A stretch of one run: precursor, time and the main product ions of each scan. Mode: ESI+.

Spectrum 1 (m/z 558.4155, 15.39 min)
strong (>30%): 541.3937 558.4205
medium (5-30%): 523.4721
weak (<5%): 59.0522 117.0912 175.1342 195.0377 217.0185 233.1742 285.2403 291.1614 291.2144 349.2623 364.2189 369.3494 475.0097 498.1506 498.2986

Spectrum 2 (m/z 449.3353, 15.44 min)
strong (>30%): 59.0632 449.3405
medium (5-30%): 195.0357 196.0382 197.0405 232.9933 254.9703
weak (<5%): 116.9680 238.9975 255.0033 255.0625 255.0939 255.1160 255.1955 345.2365 361.0334 369.2913 386.2050 387.0821 388.9668 389.2090 391.2275 405.0184 414.2819 414.3020 431.2863 432.3113

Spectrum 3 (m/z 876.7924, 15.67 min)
strong (>30%): 577.5159 603.5318 876.7939
weak (<5%): 575.5007 576.5009 578.5198 579.5285 602.5143 605.5510 859.7612

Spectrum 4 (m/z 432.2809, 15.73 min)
strong (>30%): 195.0361 196.0396 237.0829 238.0865
medium (5-30%): 116.9687 117.9727 119.0862 372.1717 397.3001 415.2122 415.2520
weak (<5%): 89.0606 133.0862 134.9787 135.0807 152.9885

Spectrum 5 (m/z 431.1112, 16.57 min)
strong (>30%): 195.0356 237.0830
medium (5-30%): 116.9684 431.1096
weak (<5%): 134.9787

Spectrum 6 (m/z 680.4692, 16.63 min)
strong (>30%): 607.3876 663.4521
medium (5-30%): 439.1985 495.2643 551.3268 680.4745
weak (<5%): 600.4730

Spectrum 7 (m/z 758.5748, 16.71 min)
strong (>30%): 758.5659
medium (5-30%): 184.0733
weak (<5%): 281.0524 341.0201 415.0375 503.1044

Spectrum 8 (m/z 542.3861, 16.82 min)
strong (>30%): 542.3845
medium (5-30%): 101.0613 507.3319 525.3583
weak (<5%): 59.0518 87.0449 159.1008 175.1318 195.0386 196.9758 206.9977 217.1130 217.1437 225.0058 235.0310 240.9995 243.0145 253.0362 271.0417 275.1832 348.1797 422.1955 438.1036 438.1494 438.1684 480.1438 482.1529 482.1947 525.4837

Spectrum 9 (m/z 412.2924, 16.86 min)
strong (>30%): 217.0181 218.0213 395.2634
medium (5-30%): 59.0518 59.0632 87.0456 117.0922 175.1338 195.0359 196.0379 232.9828 250.9944 293.0045 310.9763 352.0404 367.2680 371.1616
weak (<5%): 100.1135 116.9675 203.1280 206.8928 208.8712 233.1759 274.9370 311.0151 334.9541 351.9976 394.2690 395.3868

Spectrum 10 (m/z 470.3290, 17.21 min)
strong (>30%): 453.3043 470.3325
medium (5-30%): 59.0516 87.0457 175.1327 407.2218
weak (<5%): 59.0629 113.0633 117.0914 203.1269 217.0152 233.1748 275.0378 291.2180 410.1187 411.2685 425.3093 435.3010 435.3157 453.2169

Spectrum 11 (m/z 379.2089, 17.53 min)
strong (>30%): 217.0177 326.2323 362.2534
medium (5-30%): 215.1801 233.1904 251.2006 280.2260 308.2218 318.9694 344.2427
weak (<5%): 76.0411 81.0718 95.0861 109.1030 121.1015 135.1172 149.1320 258.9576 269.2119 275.0695 318.9995 379.2126

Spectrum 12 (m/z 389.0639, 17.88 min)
strong (>30%): 195.0363
medium (5-30%): 116.9686 371.0532 389.0646
weak (<5%): 134.9790

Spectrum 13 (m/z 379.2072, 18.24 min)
strong (>30%): 214.9528 256.9633 258.9616 298.9530 326.2304 362.2525
medium (5-30%): 98.9764 149.0220 154.9350 172.9440 196.9416 198.9624 215.1784 216.9518 232.9610 232.9798 233.1897 238.9484 240.9863 251.1999 257.0029 257.9724 274.9171 274.9718 275.0146 276.9580 277.9357 280.0964 280.2285 308.2222 318.9227 318.9577 318.9985 319.0212 336.9766 344.2386

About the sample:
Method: positive mode
Run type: pooled QC
Title: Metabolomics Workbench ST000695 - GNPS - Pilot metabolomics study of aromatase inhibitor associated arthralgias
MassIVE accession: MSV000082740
